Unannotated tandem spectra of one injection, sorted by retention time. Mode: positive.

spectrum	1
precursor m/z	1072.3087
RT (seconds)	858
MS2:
101.0703 | 19%
149.0454 | 26%
150.0440 | 17%
167.0574 | 17%
207.0354 | 20%
223.0631 | 43%
224.0733 | 23%
225.0416 | 22%
239.0923 | 22%
267.0031 | 26%
270.9746 | 17%
284.9173 | 20%
285.0143 | 21%
286.0081 | 17%
294.7769 | 22%
299.0653 | 57%
301.0620 | 30%
341.0110 | 21%
341.9958 | 33%
355.0673 | 93%
356.0770 | 42%
359.0264 | 48%
365.9349 | 17%
371.1029 | 100%
372.1066 | 38%
373.1037 | 35%
385.9700 | 27%
429.0894 | 25%
445.1219 | 75%
446.1321 | 43%
447.1219 | 27%
453.0990 | 21%
487.2310 | 23%
919.7745 | 20%
1063.4893 | 19%
1072.3213 | 18%
$$$$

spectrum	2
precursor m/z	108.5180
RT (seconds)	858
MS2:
107.9671 | 85%
108.0052 | 34%
108.0564 | 100%
108.0809 | 80%
$$$$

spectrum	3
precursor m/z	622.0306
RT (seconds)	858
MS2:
87.9648 | 4%
90.9800 | 4%
158.9610 | 9%
168.8240 | 5%
185.9503 | 9%
205.0432 | 4%
225.9344 | 5%
226.9796 | 5%
227.9088 | 5%
228.9162 | 9%
245.1214 | 5%
245.9412 | 6%
246.9227 | 5%
251.9595 | 5%
253.1900 | 4%
318.9919 | 4%
326.9764 | 4%
332.9337 | 5%
334.9309 | 5%
352.9736 | 5%
361.9144 | 6%
370.9640 | 4%
371.9577 | 6%
378.9335 | 5%
401.7280 | 4%
411.9107 | 5%
446.8138 | 4%
477.9814 | 5%
479.0004 | 9%
498.7776 | 6%
539.9999 | 10%
540.9999 | 5%
600.5995 | 4%
619.3807 | 5%
620.4368 | 5%
622.0319 | 100%
$$$$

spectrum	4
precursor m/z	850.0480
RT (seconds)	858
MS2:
149.0469 | 4%
175.9865 | 3%
183.9525 | 3%
185.9507 | 4%
191.9603 | 3%
227.9177 | 5%
245.0121 | 4%
245.9385 | 7%
248.9095 | 5%
249.9005 | 4%
254.0249 | 3%
254.1462 | 3%
259.0807 | 4%
284.9857 | 6%
297.0901 | 3%
300.0680 | 5%
319.9362 | 6%
328.9662 | 4%
349.2008 | 4%
353.2687 | 4%
359.9525 | 4%
371.1082 | 5%
468.8718 | 4%
543.9478 | 3%
563.9726 | 6%
600.5419 | 4%
607.1445 | 4%
654.3926 | 4%
655.9801 | 9%
675.9771 | 10%
785.4783 | 3%
806.9356 | 3%
807.9969 | 100%
809.0049 | 30%
816.8757 | 3%
850.0563 | 27%
$$$$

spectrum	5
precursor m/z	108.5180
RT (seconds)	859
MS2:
81.0459 | 75%
81.0724 | 78%
82.9959 | 100%
88.0055 | 71%
92.0488 | 55%
92.9926 | 73%
97.0113 | 90%
$$$$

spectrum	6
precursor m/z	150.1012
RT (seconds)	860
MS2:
82.9435 | 66%
109.0815 | 10%
110.0699 | 30%
116.9722 | 96%
118.9680 | 53%
120.9448 | 31%
133.0775 | 66%
134.0653 | 52%
150.1033 | 100%
$$$$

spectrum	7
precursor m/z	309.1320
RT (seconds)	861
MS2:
80.9478 | 37%
82.9456 | 24%
83.0837 | 8%
90.9758 | 8%
107.9682 | 16%
123.0264 | 9%
140.9037 | 15%
145.0648 | 7%
148.0889 | 10%
151.9824 | 8%
158.9618 | 8%
160.0857 | 7%
169.9868 | 9%
173.9878 | 7%
175.0337 | 16%
179.0761 | 8%
184.9782 | 10%
190.9061 | 6%
192.9443 | 9%
193.0387 | 9%
194.1168 | 5%
195.9694 | 12%
225.0155 | 9%
226.9581 | 5%
228.0248 | 7%
233.0417 | 7%
247.1637 | 9%
253.0719 | 7%
258.8680 | 7%
262.9937 | 9%
263.0217 | 11%
293.0866 | 9%
307.0477 | 7%
307.0946 | 5%
307.1437 | 30%
309.1318 | 100%
$$$$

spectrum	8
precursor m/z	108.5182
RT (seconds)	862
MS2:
107.9647 | 21%
108.0808 | 100%
$$$$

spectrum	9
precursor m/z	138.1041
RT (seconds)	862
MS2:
80.9480 | 5%
110.0962 | 7%
116.9705 | 11%
120.0461 | 6%
121.0755 | 4%
130.0786 | 6%
130.9502 | 4%
138.1018 | 100%
$$$$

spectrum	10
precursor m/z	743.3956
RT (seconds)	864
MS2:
80.9482 | 4%
83.0606 | 3%
685.4366 | 100%
686.4427 | 39%
687.4481 | 9%
688.4457 | 3%
703.4396 | 3%
743.3987 | 11%
$$$$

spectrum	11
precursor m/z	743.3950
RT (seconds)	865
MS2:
80.9486 | 9%
83.0616 | 9%
663.4605 | 2%
685.4356 | 100%
686.4418 | 49%
687.4437 | 12%
743.3955 | 11%
$$$$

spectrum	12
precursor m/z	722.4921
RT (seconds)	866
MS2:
327.0781 | 4%
383.1419 | 5%
439.2034 | 5%
495.2666 | 10%
496.2682 | 2%
551.3296 | 6%
607.3934 | 4%
663.4556 | 11%
664.4566 | 6%
685.4355 | 100%
686.4396 | 28%
$$$$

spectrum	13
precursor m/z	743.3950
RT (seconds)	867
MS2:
80.9472 | 6%
82.9451 | 3%
83.0604 | 11%
85.0764 | 2%
663.4473 | 2%
685.3206 | 3%
685.4363 | 100%
686.4421 | 43%
687.4452 | 8%
743.3955 | 14%
$$$$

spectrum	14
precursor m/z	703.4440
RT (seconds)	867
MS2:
121.0615 | 4%
125.1350 | 8%
147.1260 | 5%
152.9924 | 5%
169.0571 | 4%
184.0731 | 100%
185.0786 | 5%
192.2054 | 5%
195.9749 | 6%
224.0745 | 5%
240.9678 | 5%
284.0331 | 5%
302.9423 | 6%
328.0807 | 4%
355.0824 | 4%
357.0634 | 4%
362.9603 | 5%
383.1431 | 10%
396.0663 | 5%
439.2080 | 11%
443.0841 | 5%
495.2749 | 12%
498.2612 | 5%
528.4048 | 4%
551.3265 | 4%
579.9777 | 19%
580.0323 | 5%
580.9869 | 5%
597.3922 | 4%
622.0249 | 7%
655.5293 | 4%
663.4438 | 4%
664.4543 | 6%
685.4157 | 5%
701.3113 | 6%
701.4086 | 44%
$$$$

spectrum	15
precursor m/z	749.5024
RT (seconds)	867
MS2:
82.9444 | 6%
83.0624 | 18%
84.0630 | 6%
85.0752 | 5%
86.0695 | 2%
87.0558 | 100%
88.0564 | 4%
148.9366 | 3%
220.9587 | 4%
251.0473 | 3%
293.8905 | 3%
328.0777 | 3%
368.8266 | 3%
427.2167 | 3%
439.1959 | 3%
440.1986 | 4%
494.3365 | 3%
495.2641 | 5%
496.2680 | 3%
538.7850 | 3%
551.3292 | 6%
647.4182 | 4%
663.4555 | 11%
664.4618 | 5%
685.4354 | 44%
686.4406 | 38%
687.4463 | 10%
688.4342 | 6%
691.4005 | 7%
691.9148 | 4%
692.4178 | 5%
746.3947 | 6%
746.5099 | 5%
747.4158 | 4%
747.8171 | 3%
749.4912 | 3%
$$$$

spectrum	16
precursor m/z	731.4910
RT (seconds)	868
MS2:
184.0733 | 2%
685.4332 | 5%
686.4404 | 77%
687.4423 | 100%
688.4474 | 21%
689.4528 | 5%
$$$$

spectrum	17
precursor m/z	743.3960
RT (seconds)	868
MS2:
80.9474 | 4%
82.9440 | 2%
83.0604 | 14%
87.0557 | 3%
685.4359 | 100%
686.4410 | 33%
687.4445 | 11%
741.5172 | 2%
743.3966 | 9%
$$$$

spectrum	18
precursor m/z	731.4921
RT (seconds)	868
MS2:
226.9529 | 2%
439.1993 | 2%
495.2715 | 3%
663.4468 | 3%
685.4393 | 5%
686.4400 | 78%
687.4440 | 100%
688.4443 | 26%
689.4418 | 5%
691.4171 | 4%
691.9166 | 3%
705.4564 | 3%
$$$$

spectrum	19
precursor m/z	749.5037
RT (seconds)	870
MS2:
80.9493 | 45%
82.9440 | 16%
83.0612 | 28%
84.0692 | 16%
87.0541 | 100%
88.0609 | 26%
106.9524 | 15%
146.9811 | 15%
149.0441 | 19%
173.0577 | 15%
184.9803 | 25%
206.9875 | 16%
216.9845 | 16%
226.9590 | 18%
284.9146 | 23%
363.0036 | 22%
387.2939 | 16%
404.1438 | 15%
410.7942 | 18%
476.9279 | 15%
495.2752 | 15%
507.8326 | 16%
528.0952 | 15%
547.4897 | 16%
551.3292 | 22%
608.4083 | 25%
615.5896 | 22%
685.4392 | 94%
686.3571 | 15%
686.4316 | 96%
687.4290 | 34%
688.4567 | 24%
707.3754 | 15%
746.0242 | 16%
747.3703 | 24%
747.6038 | 16%
$$$$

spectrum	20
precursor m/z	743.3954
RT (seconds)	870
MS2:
80.9482 | 10%
83.0594 | 18%
87.0544 | 10%
147.0651 | 9%
168.1003 | 7%
186.0201 | 6%
196.8633 | 9%
216.9217 | 6%
217.0841 | 7%
226.9526 | 12%
235.9635 | 11%
281.0635 | 7%
290.0368 | 6%
293.1258 | 8%
300.0821 | 6%
336.9217 | 7%
376.8410 | 7%
495.2632 | 8%
503.4575 | 8%
530.0056 | 7%
549.0224 | 6%
579.3808 | 9%
585.7897 | 7%
595.3264 | 7%
601.5371 | 16%
623.4947 | 6%
676.0479 | 7%
684.1426 | 7%
685.4359 | 100%
686.4376 | 52%
687.4315 | 16%
736.3962 | 7%
741.0676 | 8%
741.4484 | 6%
741.5007 | 8%
743.3970 | 15%
$$$$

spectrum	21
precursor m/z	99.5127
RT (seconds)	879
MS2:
78.9994 | 21%
79.9978 | 6%
83.9974 | 3%
88.0048 | 85%
89.0014 | 17%
97.0097 | 100%
98.0074 | 38%
$$$$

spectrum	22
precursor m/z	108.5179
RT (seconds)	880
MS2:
76.9320 | 7%
78.9983 | 16%
79.9418 | 7%
80.9323 | 5%
85.0070 | 4%
87.0039 | 6%
88.0036 | 51%
89.0073 | 18%
91.0614 | 8%
92.9471 | 6%
93.0460 | 7%
94.0138 | 6%
96.0110 | 7%
97.0107 | 19%
98.0138 | 100%
99.8620 | 3%
100.0123 | 12%
101.0079 | 4%
106.0159 | 33%
107.0177 | 26%
$$$$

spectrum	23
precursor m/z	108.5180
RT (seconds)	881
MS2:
75.9391 | 2%
79.0014 | 4%
83.9330 | 2%
86.0064 | 5%
87.0051 | 6%
88.0046 | 14%
89.0048 | 15%
89.8757 | 2%
89.9067 | 3%
89.9538 | 2%
94.0136 | 4%
95.0959 | 2%
95.9509 | 3%
96.0101 | 4%
97.0100 | 27%
97.9832 | 4%
98.0145 | 100%
100.0096 | 6%
101.0094 | 4%
105.9403 | 6%
106.0158 | 14%
$$$$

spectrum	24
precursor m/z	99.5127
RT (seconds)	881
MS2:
78.9991 | 16%
79.9970 | 2%
83.9972 | 7%
88.0046 | 54%
89.0028 | 12%
93.0019 | 2%
97.0100 | 100%
98.0075 | 18%
$$$$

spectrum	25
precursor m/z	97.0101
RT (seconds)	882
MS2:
83.9971 | 37%
85.0065 | 45%
88.0042 | 100%
90.0039 | 27%
95.0123 | 33%
97.0092 | 70%
$$$$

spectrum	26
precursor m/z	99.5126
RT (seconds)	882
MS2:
78.9992 | 18%
87.0040 | 4%
88.0041 | 69%
89.0039 | 8%
96.0102 | 2%
97.0100 | 100%
98.0064 | 24%
$$$$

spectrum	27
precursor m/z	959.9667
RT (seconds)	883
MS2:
197.9668 | 9%
212.9151 | 12%
214.9155 | 16%
250.9450 | 16%
314.9684 | 16%
318.9308 | 9%
343.8109 | 12%
357.0490 | 10%
395.9714 | 11%
410.1979 | 9%
412.8092 | 9%
421.9165 | 14%
487.5372 | 9%
540.2197 | 9%
557.1436 | 10%
582.2068 | 11%
663.6592 | 12%
739.4113 | 11%
758.7969 | 11%
770.6411 | 12%
790.7745 | 11%
793.0296 | 12%
803.2749 | 12%
825.5502 | 11%
827.9208 | 10%
832.4448 | 13%
859.5388 | 11%
872.2874 | 9%
879.7703 | 9%
889.2838 | 10%
922.0025 | 15%
936.9232 | 15%
940.9744 | 13%
956.4675 | 13%
957.9937 | 62%
959.9698 | 100%
$$$$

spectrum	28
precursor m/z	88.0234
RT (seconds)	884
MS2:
85.0230 | 64%
86.0091 | 100%
$$$$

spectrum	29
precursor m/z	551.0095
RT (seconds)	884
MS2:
95.0093 | 17%
115.9635 | 34%
117.9601 | 21%
119.9558 | 11%
133.9713 | 6%
165.9428 | 7%
168.9414 | 6%
216.9537 | 5%
229.9238 | 12%
245.9338 | 8%
321.9299 | 9%
339.9234 | 5%
431.9544 | 5%
454.9346 | 5%
472.3805 | 6%
480.9991 | 7%
481.9838 | 7%
498.4926 | 7%
507.5000 | 22%
507.9953 | 6%
510.9813 | 5%
518.5092 | 6%
519.0144 | 8%
519.5037 | 7%
526.4965 | 25%
526.9965 | 18%
527.4987 | 5%
527.9933 | 65%
528.4974 | 15%
528.9861 | 18%
529.9898 | 8%
536.9977 | 100%
537.4980 | 10%
537.9958 | 35%
538.4938 | 10%
538.9946 | 8%
$$$$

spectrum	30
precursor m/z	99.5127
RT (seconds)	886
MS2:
74.9767 | 6%
78.0002 | 17%
79.0006 | 14%
79.0197 | 15%
85.0273 | 6%
86.0144 | 7%
87.0040 | 39%
88.0044 | 100%
88.0251 | 36%
89.0014 | 11%
96.0103 | 17%
96.0294 | 6%
97.0106 | 99%
97.0291 | 34%
97.9919 | 15%
98.0088 | 35%
$$$$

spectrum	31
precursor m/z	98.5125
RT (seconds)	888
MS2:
77.9994 | 10%
78.9996 | 6%
79.0189 | 17%
86.0069 | 8%
87.0044 | 100%
87.0306 | 8%
88.0034 | 40%
88.0224 | 6%
90.9490 | 5%
95.0108 | 6%
96.0105 | 89%
97.0101 | 33%
$$$$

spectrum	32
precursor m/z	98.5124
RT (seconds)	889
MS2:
77.9994 | 18%
82.9954 | 3%
86.0071 | 5%
87.0047 | 100%
88.0045 | 6%
88.0232 | 15%
95.0105 | 3%
96.0098 | 79%
96.0352 | 5%
97.0100 | 7%
$$$$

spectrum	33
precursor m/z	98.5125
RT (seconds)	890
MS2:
77.9993 | 13%
79.0176 | 4%
82.9978 | 2%
86.0065 | 7%
87.0045 | 100%
88.0068 | 2%
88.0234 | 10%
95.0129 | 4%
96.0098 | 74%
97.0095 | 4%
$$$$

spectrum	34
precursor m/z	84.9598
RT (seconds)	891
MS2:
84.0823 | 13%
84.9601 | 100%
$$$$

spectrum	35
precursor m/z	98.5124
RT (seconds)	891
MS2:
77.9991 | 15%
82.9972 | 2%
86.0073 | 5%
87.0046 | 100%
88.0068 | 5%
88.0218 | 2%
90.9486 | 4%
95.0118 | 3%
96.0098 | 92%
97.0103 | 5%
$$$$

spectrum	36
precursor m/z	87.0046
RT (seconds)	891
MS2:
78.0028 | 7%
87.0028 | 100%
$$$$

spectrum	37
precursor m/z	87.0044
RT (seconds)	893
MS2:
77.9989 | 36%
81.9398 | 7%
82.0000 | 14%
83.0124 | 19%
84.0171 | 14%
87.0038 | 100%
$$$$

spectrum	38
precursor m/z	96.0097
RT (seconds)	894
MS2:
77.9412 | 18%
86.0104 | 100%
87.0041 | 66%
93.0178 | 53%
96.0108 | 30%
$$$$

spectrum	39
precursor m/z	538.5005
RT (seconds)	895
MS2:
115.9623 | 6%
216.9533 | 8%
229.9272 | 8%
233.9025 | 6%
246.9145 | 6%
249.0244 | 6%
264.9144 | 8%
318.7880 | 10%
321.9271 | 12%
328.2033 | 6%
339.9388 | 11%
395.4811 | 17%
397.9092 | 7%
408.3586 | 6%
421.9972 | 7%
424.4738 | 6%
432.7938 | 9%
433.9365 | 9%
453.9466 | 8%
474.7094 | 6%
482.9853 | 7%
486.2649 | 9%
495.8784 | 7%
498.4373 | 10%
498.4884 | 63%
498.9988 | 12%
499.4943 | 20%
507.4283 | 7%
507.4981 | 100%
507.9974 | 16%
508.4937 | 9%
510.0191 | 10%
510.9666 | 9%
516.4889 | 8%
519.0031 | 13%
526.9817 | 10%
$$$$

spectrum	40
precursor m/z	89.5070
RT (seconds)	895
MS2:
77.9989 | 13%
82.9973 | 3%
86.0069 | 4%
87.0043 | 100%
$$$$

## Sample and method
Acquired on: maXis 4G
Sample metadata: run type: blank
Study: Nobel twin study blood plasma
Accession: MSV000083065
